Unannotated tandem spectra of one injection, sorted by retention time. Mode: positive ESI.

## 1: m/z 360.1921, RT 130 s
strong (>30%): 229.1512
medium (5-30%): 355.1841 326.2010 296.1407 285.0714 281.7449 251.0968 230.1525 201.1189 132.1012 120.0734 112.1082 110.0876 86.0929 79.0518 71.0699 70.0634 69.9674

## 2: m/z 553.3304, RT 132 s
strong (>30%): 244.1297
medium (5-30%): 245.1298 211.1444 183.1483 147.0762
weak (<5%): 553.3321 440.2509 343.1946 310.2118 292.1989 229.1518 227.1018 212.1456 197.1285 184.1504 169.1322 130.0496 70.0660

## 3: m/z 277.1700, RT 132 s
strong (>30%): 211.1438 183.1460 169.1343 86.0958
medium (5-30%): 264.2076 244.1289 227.1025 209.1470 194.1185 193.1390 184.1554 151.1215 147.0724 142.1117 138.1273 130.0508 84.0446 70.0669

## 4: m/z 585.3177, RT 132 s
strong (>30%): 472.2398 357.1751 355.1628 226.1228 211.1429 183.1491
medium (5-30%): 585.3260 473.2390 455.2139 375.1829 339.1945 258.1063 244.1318 241.0796 230.1170 198.1159 126.0551 86.0991

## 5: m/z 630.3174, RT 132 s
strong (>30%): 244.1297
medium (5-30%): 630.3232 415.2209 411.2478 391.1951 387.1933 369.1860 338.2022 314.1671 304.1610 284.1257 245.1302 227.1130 199.0670 148.0733 147.0757 129.1004 120.0789

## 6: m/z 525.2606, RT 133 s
strong (>30%): 244.1308
medium (5-30%): 523.1895 314.1617 270.1411 265.1151 245.1336 229.1522 227.1039 217.1206 215.1413 211.1428 205.1381 201.1084 169.1285 147.0771 137.0628 130.0453 86.0990

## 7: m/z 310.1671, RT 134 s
strong (>30%): 244.1650 217.1325 147.1122 120.0819 70.0652
medium (5-30%): 300.1704 245.1595 227.1459 226.1503 218.1335 209.1323 148.1175 135.0948 130.0847 129.1003 104.0525 84.0792 71.0701

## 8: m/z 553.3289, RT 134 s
strong (>30%): 244.1294
medium (5-30%): 245.1270 229.1543 211.1442 183.1476 147.0773
weak (<5%): 553.3335 440.2501 343.1997 325.1927 310.2104 246.1317 227.1040 212.1404 184.1452 169.1316 86.0944 70.0668

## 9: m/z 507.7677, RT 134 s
strong (>30%): 474.2096 363.1811 314.1694 266.1236 235.1192 218.1236 217.1168 181.0995 155.0890
medium (5-30%): 473.2183 346.1522 345.1709 328.1647 296.1635 237.1145 213.1219 191.0792 165.1004

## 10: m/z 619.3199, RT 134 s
strong (>30%): 376.1675 244.1642
medium (5-30%): 619.3148 488.2906 404.1692 391.2394 358.1531 314.1692 245.1649 229.1117 226.1575 217.1208 201.1023 147.1132 130.0902 129.1046 120.0818 104.0522

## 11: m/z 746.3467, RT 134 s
strong (>30%): 746.3523 244.1672 217.1338
medium (5-30%): 684.3560 683.3604 682.3501 503.1914 488.2875 475.2012 356.1177 328.1434 261.0907 259.0752 245.1577 226.1384 218.1324 167.0783 70.0664

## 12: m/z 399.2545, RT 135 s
strong (>30%): 229.1524
medium (5-30%): 286.1168 284.1579 265.1567 263.0125 257.1430 231.1767 230.1546 228.1436 217.1310 209.0917 183.1457 169.0588 144.1162 143.1184 132.1014 71.0701 70.0677

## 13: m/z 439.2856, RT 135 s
strong (>30%): 326.2058 229.1538 213.1270 211.1436 183.1499
medium (5-30%): 327.2120 324.2246 293.6811 230.1560 227.0570 212.1422 210.0710 184.1507 155.0727 116.0700 98.0556 85.0436 70.0627

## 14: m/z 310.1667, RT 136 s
strong (>30%): 244.1638 217.1355 120.0782
medium (5-30%): 300.1671 278.1404 270.1933 245.1620 227.1228 226.1589 218.1355 201.1497 201.0322 155.0170 147.1097 104.0524 71.0666 70.0655 67.0556

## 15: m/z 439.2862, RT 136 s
strong (>30%): 326.2042 229.1515 211.1413 183.1473
medium (5-30%): 437.2253 396.0685 327.2067 245.1731 230.1544 213.1244 212.1520 195.1027 184.1507 167.1495 126.0550 116.0710 86.0930 70.0666

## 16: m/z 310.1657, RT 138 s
strong (>30%): 244.1660 217.1287 147.1146
medium (5-30%): 300.1698 262.0620 245.1632 232.0981 226.1548 218.1369 193.1401 153.0945 130.0958 129.1023 120.0830 104.0537 84.0823 70.0706 68.0509

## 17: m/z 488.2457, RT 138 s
strong (>30%): 341.1798 261.1171 245.1239 244.1315 233.1276 217.1324 211.1401 120.0789
medium (5-30%): 374.2003 279.1388 263.1392 227.0951 195.1116 183.1485 155.0805 136.0695 130.0530 126.0550

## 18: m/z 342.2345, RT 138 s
strong (>30%): 229.1545
medium (5-30%): 231.1565 230.1550 211.1402 183.1496 86.0930 70.0655
weak (<5%): 340.0565 326.1437 299.3442 185.0677 184.1353 182.0710 181.1005 157.0712 121.0813 120.0805 98.0618

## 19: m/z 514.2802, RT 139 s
strong (>30%): 415.2149 284.1251 229.1560
medium (5-30%): 514.2850 416.2100 302.1298 254.1393 245.1332 243.1336 230.1533 211.1417 197.1270 188.0801 187.0664 159.0789 155.0770 143.0822 72.0783

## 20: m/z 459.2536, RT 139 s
strong (>30%): 360.1930 357.2100 263.1406 243.1349 226.1180 197.1264 169.1308
medium (5-30%): 361.1887 358.2153 340.1879 264.1400 260.1634 242.1467 229.1521 227.1160 211.1455 198.1221 70.0676

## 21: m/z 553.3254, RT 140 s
strong (>30%): 244.1276 230.1154 229.1555 212.1093 211.1436
medium (5-30%): 440.2513 422.2345 343.1978 326.2002 325.1851 267.1247 245.1048 197.1258 183.1449 167.0766 147.0763 136.0647 70.0665

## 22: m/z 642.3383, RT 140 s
strong (>30%): 472.2383 226.1181
medium (5-30%): 473.2444 455.2076 397.2256 375.2005 357.1767 355.1613 330.1738 258.1076 244.1275 227.1190 212.1008 201.1303 198.1229 181.0577 143.1128 86.0989

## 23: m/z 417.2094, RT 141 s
strong (>30%): 244.1675 155.0794 127.0864
medium (5-30%): 409.0790 306.0983 274.1446 253.1004 247.0423 226.1645 217.1283 216.1219 211.1396 202.1048 170.0658 159.0662 146.0482 123.1169 120.0806

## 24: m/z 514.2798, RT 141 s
strong (>30%): 229.1519
medium (5-30%): 415.2213 351.1717 339.2932 284.1276 248.1665 230.1556 198.1269 187.0712 183.1528 159.0738 137.0702 130.0838 71.0701 69.0377
weak (<5%): 141.0993 128.8759 72.0802

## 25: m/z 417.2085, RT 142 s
strong (>30%): 155.0804 127.0863
medium (5-30%): 302.1505 296.1250 263.1355 244.1609 217.1332 216.1178 202.1084 199.1840 145.0486 120.0778 116.0716 70.0649
weak (<5%): 239.1329 218.1371 211.0781 156.0868

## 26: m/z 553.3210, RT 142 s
strong (>30%): 230.1134 229.1535
medium (5-30%): 440.2457 343.1991 326.1865 325.1853 309.1461 308.1591 267.1362 245.1290 244.1305 212.1005 211.1457 197.1317 184.1043 183.1518 167.0816 70.0635

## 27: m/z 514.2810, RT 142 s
strong (>30%): 229.1543
medium (5-30%): 230.1552 187.0698 159.0753
weak (<5%): 495.2173 416.2266 415.2202 328.2209 291.7835 286.1384 284.1242 241.1165 231.1578 211.1453 197.1253 183.1456 169.1333 70.0674

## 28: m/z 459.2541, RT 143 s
strong (>30%): 360.1940 263.1390
medium (5-30%): 361.1899 358.2096 357.2058 337.1247 264.1393 260.1545 229.1574 226.1151 212.0980 211.1411 198.1284 197.1242 183.1449 170.1315 169.1302 166.0637

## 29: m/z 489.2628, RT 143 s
strong (>30%): 261.1215 233.1269 211.1431 183.1466 136.0730
medium (5-30%): 376.1717 374.2036 342.1836 341.1784 279.1315 263.1370 245.1283 234.1327 217.1354 212.1437 201.1263 116.0736 98.0579

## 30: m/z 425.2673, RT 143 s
strong (>30%): 215.1362 211.1437 197.1308 183.1501 169.1321
medium (5-30%): 312.1924 310.2124 229.1617 217.1310 212.1455 198.1288 184.1586 170.1405 116.0702 86.0971 70.0635
weak (<5%): 360.2118 185.1596

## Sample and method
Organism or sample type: Pseudomonas aeruginosa
Instrument: microTOF LC
Run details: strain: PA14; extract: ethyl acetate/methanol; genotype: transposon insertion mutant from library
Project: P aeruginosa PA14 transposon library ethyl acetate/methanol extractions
